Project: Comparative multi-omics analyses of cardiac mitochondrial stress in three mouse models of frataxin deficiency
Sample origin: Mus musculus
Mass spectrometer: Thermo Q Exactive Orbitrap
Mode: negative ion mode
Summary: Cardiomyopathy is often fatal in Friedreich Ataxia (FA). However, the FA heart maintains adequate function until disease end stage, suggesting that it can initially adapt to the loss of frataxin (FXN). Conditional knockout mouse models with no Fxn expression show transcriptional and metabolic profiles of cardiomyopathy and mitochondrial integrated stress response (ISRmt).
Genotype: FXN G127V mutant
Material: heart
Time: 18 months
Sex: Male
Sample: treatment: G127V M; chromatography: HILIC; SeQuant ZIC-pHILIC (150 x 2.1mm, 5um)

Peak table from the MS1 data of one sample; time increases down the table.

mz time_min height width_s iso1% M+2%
130.014 13.10 1.7e4 287 - -
396.896 13.10 1.5e4 9 - -
187.072 13.10 1.3e4 11 - -
159.041 13.10 1.2e4 8 - -
175.040 13.10 1.1e4 15 - -
436.840 13.13 1.5e4 17 - -
272.947 13.13 1.4e4 9 - -
122.036 13.13 1.4e4 12 - -
133.021 13.15 1.0e5 18 - -
135.031 13.15 7.2e4 9 - -
128.030 13.15 2.7e4 25 - -
160.061 13.15 1.8e4 282 - -
106.041 13.15 1.2e4 11 - -
350.950 13.17 6.1e4 16 - -
238.976 13.17 3.0e4 14 - -
151.026 13.17 1.9e4 18 - -
232.902 13.17 1.5e4 22 - -
137.043 13.17 1.3e4 18 - -
277.144 13.17 1.2e4 10 - -
290.981 13.19 2.0e4 12 - -
205.035 13.19 1.8e4 16 - -
138.039 13.19 1.7e4 157 - -
157.025 13.19 1.7e4 153 - -
140.072 13.19 1.6e4 21 - -
201.135 13.19 1.5e4 12 - -
157.033 13.19 1.4e4 12 - -
239.140 13.19 1.3e4 20 - -
289.018 13.21 6.4e4 12 - -
372.932 13.21 4.7e4 14 - -
386.969 13.21 4.2e4 12 - -
215.017 13.21 2.5e4 16 - -
149.988 13.21 2.3e4 243 - -
181.025 13.21 2.2e4 273 - -
194.997 13.21 2.2e4 22 - -
352.926 13.21 1.8e4 9 - -
173.118 13.21 1.6e4 14 - -
215.005 13.21 1.6e4 16 - -
127.076 13.21 1.5e4 82 - -
350.938 13.21 1.5e4 14 - -
168.041 13.21 1.4e4 16 - -
87.020 13.23 7.2e4 418 - -
132.805 13.23 2.4e4 14 - -
162.077 13.23 2.3e4 30 - -
470.909 13.23 2.2e4 13 - -
149.036 13.23 2.1e4 163 - -
129.970 13.23 1.8e4 77 - -
118.005 13.23 1.7e4 70 - -
127.034 13.23 1.6e4 81 - -
115.007 13.23 1.5e4 7 - -
133.006 13.26 5.7e4 17 - -
139.004 13.26 4.6e4 295 - -
128.030 13.26 2.7e4 48 - -
236.988 13.26 2.1e4 22 - -
133.225 13.26 2.0e4 14 - -
256.236 13.26 1.9e4 206 - -
152.072 13.26 1.8e4 291 - -
217.992 13.26 1.4e4 12 - -
195.041 13.26 1.3e4 42 - -
129.032 13.26 1.2e4 9 - -
133.024 13.28 4.2e4 16 - -
133.002 13.28 3.6e4 16 - -
558.004 13.28 2.1e4 10 - -
114.003 13.28 2.0e4 287 - -
268.916 13.28 1.8e4 10 - -
170.082 13.28 1.5e4 34 - -
492.891 13.28 1.4e4 9 - -
303.012 13.28 1.4e4 12 - -
129.067 13.28 1.3e4 14 - -
168.991 13.30 9.7e4 24 - -
460.028 13.30 9.1e4 16 - -
232.939 13.30 4.2e4 18 - -
482.009 13.30 3.4e4 17 - -
142.014 13.30 3.2e4 229 - -
349.022 13.30 2.5e4 16 - -
236.999 13.30 1.7e4 14 - -
253.093 13.30 1.6e4 262 - -
231.006 13.30 1.3e4 29 - -
132.975 13.32 7.2e4 18 - -
579.986 13.32 3.0e4 16 - -
685.006 13.32 2.4e4 13 - -
171.041 13.32 1.7e4 286 - -
193.050 13.32 1.5e4 13 - -
109.008 13.32 1.4e4 13 - -
202.987 13.32 1.3e4 9 - -
89.002 13.32 1.2e4 72 - -
112.056 13.32 1.1e4 15 - -
150.042 13.34 2.5e4 48 - -
177.047 13.34 2.1e4 17 - -
622.080 13.34 1.9e4 8 - -
125.900 13.34 1.5e4 12 - -
157.014 13.34 1.5e4 19 - -
85.004 13.34 1.2e4 13 - -
384.033 13.37 2.9e4 16 - -
393.044 13.37 2.7e4 9 - -
119.038 13.37 2.0e4 112 - -
587.029 13.37 2.0e4 12 - -
145.041 13.37 1.7e4 284 - -
266.968 13.37 1.4e4 18 - -
177.055 13.37 1.2e4 19 - -
454.977 13.39 2.3e4 11 - -
